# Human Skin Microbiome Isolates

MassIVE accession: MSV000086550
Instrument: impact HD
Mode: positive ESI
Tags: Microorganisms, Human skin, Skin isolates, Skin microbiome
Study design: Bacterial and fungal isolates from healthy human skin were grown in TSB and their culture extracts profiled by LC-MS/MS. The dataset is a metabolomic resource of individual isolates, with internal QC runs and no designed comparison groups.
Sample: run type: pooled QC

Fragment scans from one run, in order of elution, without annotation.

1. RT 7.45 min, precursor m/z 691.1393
strong (>30%): 691.1394
medium (5-30%): 688.4455 687.4404 311.2822
weak (<5%): 689.5234 689.4500 689.3516 519.2608 431.0827 357.0557 356.0603 355.0609 301.0478 300.0502 299.0495 284.9986 281.0451 225.0261 224.0471 158.9387

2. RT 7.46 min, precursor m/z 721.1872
strong (>30%): 721.1863
medium (5-30%): 685.4357 357.0594 356.0625 355.0605 237.0630
weak (<5%): 719.3796 686.4462 587.5457 432.0785 431.0897 373.0862 361.0167 360.0208 359.0200 343.0042 342.0081 341.0018 301.0464 300.0474 299.0495 286.9943 284.9970 239.0675 238.0627 225.0285 224.0459 158.9400

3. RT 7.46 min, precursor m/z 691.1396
strong (>30%): 691.1398
weak (<5%): 689.5811 689.4982 688.5441 688.4463 687.5461 687.4453 519.2669 431.0818 429.0851 371.0918 360.0188 357.0593 356.0598 355.0580 311.2822 301.0485 300.0459 299.0485 285.9974 284.9955 282.0480 226.9329 225.0347 224.0465 223.0494 158.9430 128.9280

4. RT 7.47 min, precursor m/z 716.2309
strong (>30%): 429.0826 359.0186 356.0602 355.0612 299.0486 284.9952 237.0627
medium (5-30%): 430.0858 372.0908 371.0919 361.0191 360.0213 357.0595 342.0081 341.0063 303.0091 301.0481 300.0500 285.9975 281.0368 266.9835 239.0636 238.0645 225.0259 223.0455 167.0323 149.0198 73.0122

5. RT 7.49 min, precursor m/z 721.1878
strong (>30%): 721.1866
medium (5-30%): 685.4377 357.0586 356.0602 355.0622 238.0642 237.0628
weak (<5%): 431.0807 430.0822 429.0817 373.0879 371.0921 361.0158 360.0177 359.0202 358.0580 343.0033 341.0104 301.0477 300.0499 299.0490 286.9960 285.9972 284.9955 239.0600 225.0261 224.0454 223.0443

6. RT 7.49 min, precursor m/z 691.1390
strong (>30%): 691.1386
medium (5-30%): 687.4415 311.2827
weak (<5%): 689.5686 689.5161 689.3755 688.4505 627.5337 520.2645 429.0833 359.0220 358.0577 357.0580 356.0601 355.0577 302.0497 301.0493 300.0507 299.0506 284.9977 283.0288 281.0356 235.1471 225.0282 224.0511 223.0455 158.9397 149.0206

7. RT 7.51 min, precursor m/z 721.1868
strong (>30%): 721.1855
medium (5-30%): 685.4401 361.0144 359.0201 357.0589 356.0621 355.0601 299.0502 239.0626 238.0646 237.0627
weak (<5%): 431.0794 430.0867 429.0814 372.0908 362.0132 360.0189 358.0600 343.0069 341.0049 301.0490 300.0483 286.9921 285.9998 284.9968 225.0253 223.0469 73.0117

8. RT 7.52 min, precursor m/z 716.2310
strong (>30%): 359.0191 356.0599 355.0598 299.0491 284.9954 237.0628
medium (5-30%): 431.0835 430.0804 429.0822 371.0937 361.0152 360.0199 357.0562 341.0086 311.0862 301.0472 300.0481 297.0687 286.9934 281.0360 266.9843 239.0637 238.0645 225.0254 223.0452 167.0329 149.0193 73.0115

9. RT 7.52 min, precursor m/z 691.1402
strong (>30%): 691.1378
medium (5-30%): 689.5692 689.5179 688.4482 687.4477 311.2802
weak (<5%): 358.0605 355.0607 301.0455 299.0499 226.9359 225.0437 223.0416 212.9968

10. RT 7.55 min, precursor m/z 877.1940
strong (>30%): 543.1166 542.1187 541.1188 467.0970 433.0694 359.0477
medium (5-30%): 616.1400 615.1387 544.1188 469.0963 468.0974 435.0687 434.0721 360.0479
weak (<5%): 617.1346 361.0447 285.0267 136.9751

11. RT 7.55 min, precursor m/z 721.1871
strong (>30%): 721.1860 685.4379
medium (5-30%): 361.0184 360.0193 359.0234 358.0592 357.0568 356.0601 355.0605 301.0503 300.0531 299.0499 284.9944 239.0621 238.0642 237.0621 223.0456
weak (<5%): 686.4410 607.3892 587.5547 431.0803 373.0883 372.0950 362.0165 281.0347 225.0279 224.0480 194.9801

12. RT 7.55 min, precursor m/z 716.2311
strong (>30%): 359.0195 356.0605 355.0593 299.0504 284.9960 237.0624
medium (5-30%): 430.0841 429.0820 373.0796 372.0931 371.0941 361.0134 360.0206 357.0565 342.0059 341.0082 301.0474 286.0000 281.0369 266.9890 239.0611 238.0635 225.0247 223.0448 194.9836 167.0329 149.0210 73.0117

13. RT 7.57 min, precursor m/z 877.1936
strong (>30%): 543.1172 542.1189 541.1183 467.0970
medium (5-30%): 616.1417 615.1388 544.1163 469.0957 468.0978 435.0677 434.0704 433.0700 360.0487 359.0474 211.0005
weak (<5%): 617.1397 361.0463 285.0260 136.9744

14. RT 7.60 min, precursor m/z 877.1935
strong (>30%): 543.1172 542.1194 541.1188 467.0974 433.0694 359.0478
medium (5-30%): 616.1403 615.1391 544.1164 469.0955 468.0988 435.0689 434.0710 360.0480 211.0002
weak (<5%): 361.0461

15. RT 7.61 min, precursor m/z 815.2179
strong (>30%): 356.0630 355.0604 299.0487 239.0781
medium (5-30%): 418.9911 416.0315 415.0314 361.0168 360.0197 359.0193 358.0571 357.0598 344.9663 341.0078 301.0487 300.0499 286.9946 285.9964 284.9960 281.0359 266.9840 240.0783 225.0253 221.0661 167.0331 149.0201 147.0400 73.0123

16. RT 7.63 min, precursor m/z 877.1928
strong (>30%): 543.1169 542.1194 541.1185 467.0972
medium (5-30%): 616.1394 615.1378 544.1177 469.0948 468.0989 435.0673 434.0703 433.0697 361.0450 360.0485 359.0477
weak (<5%): 617.1378 210.9997

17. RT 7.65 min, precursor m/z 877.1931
strong (>30%): 543.1169 542.1193 541.1183 467.0975
medium (5-30%): 616.1402 615.1395 544.1180 469.0964 468.0981 435.0684 434.0703 433.0696 361.0462 360.0478 359.0479
weak (<5%): 617.1376 285.0254 211.0008

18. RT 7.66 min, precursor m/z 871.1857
strong (>30%): 541.1178 467.0962
medium (5-30%): 871.1909 615.1377 542.1192 433.0683 359.0464
weak (<5%): 211.0018

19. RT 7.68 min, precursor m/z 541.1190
strong (>30%): 541.1176
weak (<5%): 539.3066 538.5881 417.0313 371.1529 361.0159 346.9625 345.9654 312.2888 311.2835 311.1319 302.0515 301.0477 300.0504 299.0485 285.2858 284.2828 283.2494 283.0331 282.0370 281.0355 257.2513 256.2484 255.1070 225.0240 168.0365 167.0315 149.0205

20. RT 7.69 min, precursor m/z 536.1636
strong (>30%): 299.0487 281.0371
medium (5-30%): 417.0251 416.0295 415.0272 359.0189 345.9675 344.9670 326.9521 311.2838 301.0482 300.0511 283.0179 282.0376 239.0800 225.0256 223.0467 167.0334 149.0205 147.0405 73.0127
weak (<5%): 360.0160 346.9614 327.9544 284.2799 256.2473 221.0650 207.0130

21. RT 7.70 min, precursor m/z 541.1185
strong (>30%): 541.1181
medium (5-30%): 301.0461
weak (<5%): 539.3133 497.2821 361.0172 346.9635 311.2827 302.0445 300.0507 299.0493 284.2781 283.2485 283.0306 282.2649 282.0380 281.0349 257.2533 256.2484 225.0226 209.0563 184.8649 169.0298 168.0333 167.0342 158.9374 151.0174 149.0199 73.0118

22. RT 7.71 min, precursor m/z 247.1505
strong (>30%): 124.0595
medium (5-30%): 165.0909 148.0624 107.0302

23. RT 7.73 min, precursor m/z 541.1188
strong (>30%): 541.1183
weak (<5%): 418.0287 417.0310 361.0145 346.9648 345.9672 344.9618 312.2854 311.2825 302.0455 301.0482 300.0510 299.0484 284.2834 283.2504 283.0347 282.0355 281.0385 257.2509 256.2508 225.0278 169.0302 168.0345 167.0321 150.0202 149.0201 147.0424

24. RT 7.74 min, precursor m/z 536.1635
strong (>30%): 299.0498 281.0378 149.0201
medium (5-30%): 416.0301 415.0305 359.0187 345.9632 344.9682 341.0063 326.9518 301.0472 300.0490 283.0273 282.0388 239.0783 225.0260 223.0460 167.0318 147.0408
weak (<5%): 346.9651 311.2811 284.2805 221.0663 73.0124

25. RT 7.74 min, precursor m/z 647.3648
strong (>30%): 647.3641
weak (<5%): 645.5197 644.5690 644.5281 441.2858 240.9530 226.9351 207.9375 176.9910 172.9572 158.9415

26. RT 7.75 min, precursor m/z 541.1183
strong (>30%): 541.1179
medium (5-30%): 301.0476
weak (<5%): 417.0331 346.9641 344.9615 311.2826 302.0494 300.0519 299.0490 284.2827 283.2502 283.0368 282.0378 281.0371 256.2489 241.0748 237.0916 227.0211 225.0288 184.8643 169.0305 167.0319 150.0182 149.0201 147.0412

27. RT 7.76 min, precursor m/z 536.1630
strong (>30%): 344.9666 300.0489 299.0490 281.0376
medium (5-30%): 415.0298 359.0207 345.9677 326.9545 311.2836 301.0481 283.0275 282.0374 239.0774 225.0248 221.0671 167.0328 150.0211 149.0204 147.0412
weak (<5%): 417.0219 416.0273 346.9633 327.9556 256.2484 223.0466

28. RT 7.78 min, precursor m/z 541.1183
strong (>30%): 541.1180
weak (<5%): 417.0279 361.0172 346.9625 311.2844 302.0455 301.0482 300.0518 299.0473 284.2802 284.0346 283.2496 283.0336 282.0380 281.0381 256.2486 169.0313 167.0326 151.0196 150.0215 149.0200 147.0397 123.0141 90.9446 73.0116

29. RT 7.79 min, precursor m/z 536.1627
strong (>30%): 299.0491 281.0376 167.0316
medium (5-30%): 417.0255 416.0296 415.0300 359.0179 345.9665 344.9664 326.9538 301.0469 300.0500 282.0377 239.0789 225.0241 223.0460 221.0678 149.0202 147.0418 73.0121
weak (<5%): 360.0197 283.0184

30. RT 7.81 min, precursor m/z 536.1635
strong (>30%): 299.0488
medium (5-30%): 415.0292 360.0178 359.0234 346.9663 345.9682 344.9674 301.0485 300.0501 282.0378 281.0376 239.0794 225.0261 221.0648 168.0347 167.0326 149.0204 147.0405 73.0120
weak (<5%): 416.0278 283.0206 256.2479
